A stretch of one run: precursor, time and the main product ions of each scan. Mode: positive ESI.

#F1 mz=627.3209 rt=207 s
[627.3183 = 100; 624.0323 = 63; 625.0319 = 13; 542.0079 = 5; 425.2176 = 5; 623.0265 = 5]

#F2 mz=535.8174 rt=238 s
[133.0855 = 100; 177.1111 = 63; 89.0595 = 27; 166.0934 = 19]

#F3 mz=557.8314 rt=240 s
[133.0858 = 100; 144.0767 = 96; 89.0607 = 60; 177.1130 = 51; 166.0889 = 29; 221.1372 = 29; 102.0698 = 24; 80.0565 = 20; 87.0464 = 19; 134.0882 = 18]

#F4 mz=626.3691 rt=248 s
[623.0322 = 100; 624.0314 = 28; 541.0084 = 12; 622.0267 = 5; 133.0866 = 4; 559.0122 = 4; 177.1132 = 4; 89.0605 = 4; 540.0115 = 3; 456.9932 = 3; 626.3601 = 3; 124.0798 = 2; 478.9914 = 2; 477.9889 = 2]

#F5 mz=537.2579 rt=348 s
[119.0858 = 100; 123.0550 = 88; 135.0800 = 41; 124.0595 = 8; 147.0627 = 6; 120.0894 = 6; 107.0823 = 5; 281.1370 = 4; 136.0828 = 4; 111.0445 = 3]

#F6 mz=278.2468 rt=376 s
[278.2475 = 100; 109.0523 = 12; 149.0222 = 12; 219.0558 = 4]

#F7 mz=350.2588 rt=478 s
[331.2165 = 100; 313.2026 = 46; 131.0009 = 38; 149.0121 = 36; 223.0489 = 29; 167.0213 = 21; 295.1924 = 19; 332.2183 = 16; 314.2125 = 15; 112.0278 = 10; 95.0857 = 8; 239.2374 = 7; 231.1456 = 5; 93.0696 = 5]

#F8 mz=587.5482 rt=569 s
[587.5466 = 100; 584.6181 = 5]

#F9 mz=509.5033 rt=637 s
[282.2824 = 100; 254.2478 = 94; 283.2826 = 26; 281.2932 = 18; 310.3093 = 18; 255.2512 = 18; 253.2661 = 16; 226.2186 = 13; 299.3059 = 13; 300.3069 = 12; 271.2764 = 12; 336.8014 = 11; 381.7962 = 10; 408.7850 = 10]

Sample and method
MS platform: impact
Sample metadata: run type: blank; method: C18 RP-UHPLC, Bruker Maxis Impact, positive mode LC-MS/MS
